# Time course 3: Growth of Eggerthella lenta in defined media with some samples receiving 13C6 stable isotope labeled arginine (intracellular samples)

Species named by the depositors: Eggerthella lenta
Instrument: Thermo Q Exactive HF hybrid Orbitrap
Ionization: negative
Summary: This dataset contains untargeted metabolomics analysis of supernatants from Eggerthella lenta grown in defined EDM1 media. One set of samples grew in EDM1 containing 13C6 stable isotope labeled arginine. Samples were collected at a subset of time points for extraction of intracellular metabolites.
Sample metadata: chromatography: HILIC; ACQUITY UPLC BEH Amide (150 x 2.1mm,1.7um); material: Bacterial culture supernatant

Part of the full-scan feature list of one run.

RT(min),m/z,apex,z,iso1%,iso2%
2.69,115.015,1.8e5,-,-,-
2.69,115.004,2.3e4,-,-,-
2.69,230.013,1.7e4,-,-,-
2.69,231.865,1.4e4,-,-,-
2.70,135.011,1.8e5,-,-,-
2.70,86.000,1.2e5,-,-,-
2.70,133.012,8.8e4,-,-,-
2.70,214.018,5.3e4,-,-,-
2.70,191.073,2.8e4,-,-,-
2.70,145.031,2.1e4,-,-,-
2.70,168.067,1.9e4,-,-,-
2.70,215.905,1.4e4,-,-,-
2.72,134.014,4.8e4,-,-,-
2.72,206.032,4.4e4,-,-,-
2.72,132.016,3.8e4,-,-,-
2.72,172.007,2.6e4,-,-,-
2.72,175.024,2.1e4,-,-,-
2.74,117.000,2.2e4,-,-,-
2.74,221.030,1.5e4,-,-,-
2.75,61.998,4.1e4,-,-,-
2.75,174.060,3.6e4,-,-,-
2.75,196.008,3.2e4,-,-,-
2.75,113.009,3.1e4,-,-,-
2.75,106.017,2.0e4,-,-,-
2.75,190.979,1.7e4,-,-,-
2.75,218.013,1.6e4,-,-,-
2.76,132.016,7.0e4,-,-,-
2.76,201.983,2.4e4,-,-,-
2.78,138.988,3.6e4,-,-,-
2.78,159.009,2.6e4,-,-,-
2.79,206.013,1.0e5,-,-,-
2.82,133.012,1.5e5,-,-,-
2.82,61.010,6.0e4,-,-,-
2.82,151.023,3.9e4,-,-,-
2.82,129.039,3.1e4,-,-,-
2.82,161.007,1.7e4,-,-,-
2.82,219.010,1.6e4,-,-,-
2.83,204.018,1.4e5,-,-,-
2.83,88.009,6.6e4,-,-,-
2.83,203.021,4.0e4,-,-,-
2.83,177.019,1.6e4,-,-,-
2.83,152.001,1.6e4,-,-,-
2.83,103.025,1.5e4,-,-,-
2.83,150.027,1.5e4,-,-,-
2.84,113.007,3.4e4,-,-,-
2.84,158.012,2.2e4,-,-,-
2.84,61.986,1.7e4,-,-,-
2.84,136.895,1.6e4,-,-,-
2.84,168.013,1.5e4,-,-,-
2.84,112.981,1.5e4,-,-,-
2.86,104.021,1.2e5,-,-,-
2.86,160.936,8.1e4,-,-,-
2.86,134.014,8.0e4,-,-,-
2.86,112.987,3.4e4,-,-,-
2.86,202.998,2.8e4,-,-,-
2.86,248.025,1.7e4,-,-,-
2.86,146.971,1.7e4,-,-,-
2.86,150.023,1.6e4,-,-,-
2.86,176.023,1.5e4,-,-,-
2.86,196.922,1.5e4,-,-,-
2.87,100.934,2.2e5,-,-,-
2.87,205.014,2.1e5,-,-,-
2.87,207.837,6.1e4,-,-,-
2.87,263.853,4.8e4,1,26,-
2.87,61.997,4.2e4,-,-,-
2.87,179.015,3.5e4,-,-,-
2.87,107.013,3.4e4,-,-,-
2.87,159.939,2.6e4,-,-,-
2.87,212.131,2.4e4,-,-,-
2.87,247.005,2.3e4,-,-,-
2.87,209.834,1.9e4,-,-,-
2.87,124.982,1.7e4,-,-,-
2.87,195.011,1.5e4,-,-,-
2.87,95.025,1.5e4,-,-,-
2.87,229.901,1.4e4,-,-,-
2.88,249.021,1.6e4,-,-,-
2.89,151.020,1.8e4,-,-,-
2.90,86.000,1.2e5,-,-,-
2.90,205.840,6.3e4,-,-,-
2.90,178.018,2.9e4,-,-,-
2.93,100.934,2.0e5,-,-,-
2.93,299.829,2.5e4,-,-,-
2.93,238.913,1.7e4,-,-,-
2.98,100.934,2.2e5,-,-,-
2.98,116.072,1.2e5,-,-,-
2.98,301.826,2.3e4,-,-,-
2.99,140.986,5.2e4,-,-,-
3.02,273.073,9.0e4,-,-,-
3.02,290.063,5.1e4,-,-,-
3.02,227.067,4.2e4,-,-,-
3.03,86.000,1.1e5,-,-,-
3.03,115.040,6.6e4,-,-,-
3.04,263.044,1.8e4,-,-,-
3.04,146.906,1.4e4,-,-,-
3.05,258.042,2.7e4,-,-,-
3.05,234.061,2.5e4,-,-,-
3.05,253.050,2.4e4,-,-,-
3.05,350.896,2.1e4,-,-,-
3.05,352.893,1.6e4,-,-,-
3.05,138.020,1.4e4,-,-,-
3.07,100.934,2.2e5,-,-,-
3.07,335.985,2.6e4,-,-,-
3.07,275.032,1.6e4,-,-,-
3.07,112.990,1.6e4,-,-,-
3.07,169.992,1.5e4,-,-,-
3.11,112.964,3.0e4,-,-,-
3.15,119.025,1.6e4,-,-,-
3.17,200.075,2.6e4,-,-,-
3.19,86.000,1.2e5,-,-,-
3.21,113.009,2.6e4,-,-,-
3.21,120.996,2.6e4,-,-,-
3.21,190.882,1.7e4,-,-,-
3.22,68.996,2.1e5,-,-,-
3.22,118.051,1.6e5,-,-,-
3.22,91.020,4.8e4,-,-,-
3.22,134.014,3.7e4,-,-,-
3.23,121.030,6.8e4,-,-,-
3.23,163.897,5.5e4,-,-,-
3.23,212.005,1.7e4,-,-,-
3.24,90.987,4.2e4,-,-,-
3.24,163.914,1.6e4,-,-,-
3.28,249.922,2.1e4,-,-,-
3.28,212.134,1.9e4,-,-,-
3.28,177.913,1.5e4,-,-,-
3.29,91.019,4.9e4,-,-,-
3.31,368.858,2.0e4,-,-,-
3.32,245.895,9.9e4,-,-,-
3.32,168.067,9.7e4,1,10,-
3.32,218.103,5.0e4,-,-,-
3.32,247.892,1.7e4,-,-,-
3.33,140.986,5.6e4,-,-,-
3.33,190.979,1.6e4,-,-,-
3.33,146.971,1.4e4,-,-,-
3.34,181.072,5.5e4,-,-,-
3.34,112.987,3.6e4,-,-,-
3.34,194.906,1.5e4,-,-,-
3.36,177.903,1.9e4,-,-,-
3.37,187.813,1.5e4,-,-,-
3.39,135.011,8.3e4,-,-,-
3.41,153.869,2.4e4,-,-,-
3.41,294.897,1.7e4,-,-,-
3.41,192.933,1.5e4,-,-,-
3.41,221.046,1.4e4,-,-,-
3.45,325.862,3.8e4,-,-,-
3.45,310.105,3.1e4,-,-,-
3.45,251.016,2.1e4,-,-,-
3.45,220.873,1.4e4,-,-,-
3.48,309.102,2.1e5,-,-,-
3.48,133.051,2.8e4,-,-,-
3.48,92.920,1.5e4,-,-,-
3.51,187.814,1.7e4,-,-,-
3.51,228.905,1.6e4,-,-,-
3.51,161.885,1.5e4,-,-,-
3.51,212.063,1.4e4,-,-,-
3.52,86.000,1.3e5,-,-,-
3.52,316.909,2.6e4,-,-,-
3.53,100.934,2.3e5,-,-,-
3.53,134.895,3.8e4,-,-,-
3.53,212.020,2.2e4,-,-,-
3.53,212.134,2.0e4,-,-,-
3.53,357.881,1.7e4,-,-,-
3.53,223.909,1.6e4,-,-,-
3.53,161.914,1.6e4,-,-,-
3.53,141.002,1.4e4,-,-,-
3.56,113.009,2.6e4,-,-,-
3.57,112.988,3.6e4,-,-,-
3.57,376.813,1.5e4,-,-,-
3.60,315.834,9.1e4,-,-,-
3.60,135.011,7.2e4,-,-,-
3.61,119.947,3.9e4,-,-,-
3.61,91.000,2.0e4,-,-,-
3.61,121.944,1.4e4,-,-,-
3.65,116.072,1.2e5,-,-,-
3.65,91.000,2.1e4,-,-,-
3.66,68.996,2.1e5,-,-,-
3.66,213.879,2.3e4,-,-,-
3.67,181.051,1.3e5,-,-,-
3.67,91.020,4.6e4,-,-,-
3.67,196.853,1.9e4,-,-,-
3.72,91.000,1.8e4,-,-,-
3.74,90.988,5.4e4,-,-,-
3.74,212.018,2.2e4,-,-,-
3.75,112.989,2.9e4,-,-,-
3.75,116.996,2.3e4,-,-,-
3.75,117.022,1.7e4,-,-,-
3.76,118.023,7.6e4,1,11,-
3.76,73.030,4.7e4,-,-,-
3.76,216.944,3.4e4,-,-,-
3.76,201.997,2.5e4,-,-,-
3.76,117.042,2.1e4,-,-,-
3.76,279.858,1.9e4,-,-,-
3.76,241.884,1.8e4,-,-,-
3.76,144.030,1.4e4,-,-,-
3.77,225.037,5.4e4,-,-,-
3.77,222.830,4.2e4,-,-,-
3.77,206.915,2.4e4,-,-,-
3.77,319.024,2.2e4,-,-,-
3.77,117.044,1.7e4,-,-,-
3.79,236.089,8.4e4,-,-,-
3.79,114.020,3.2e4,-,-,-
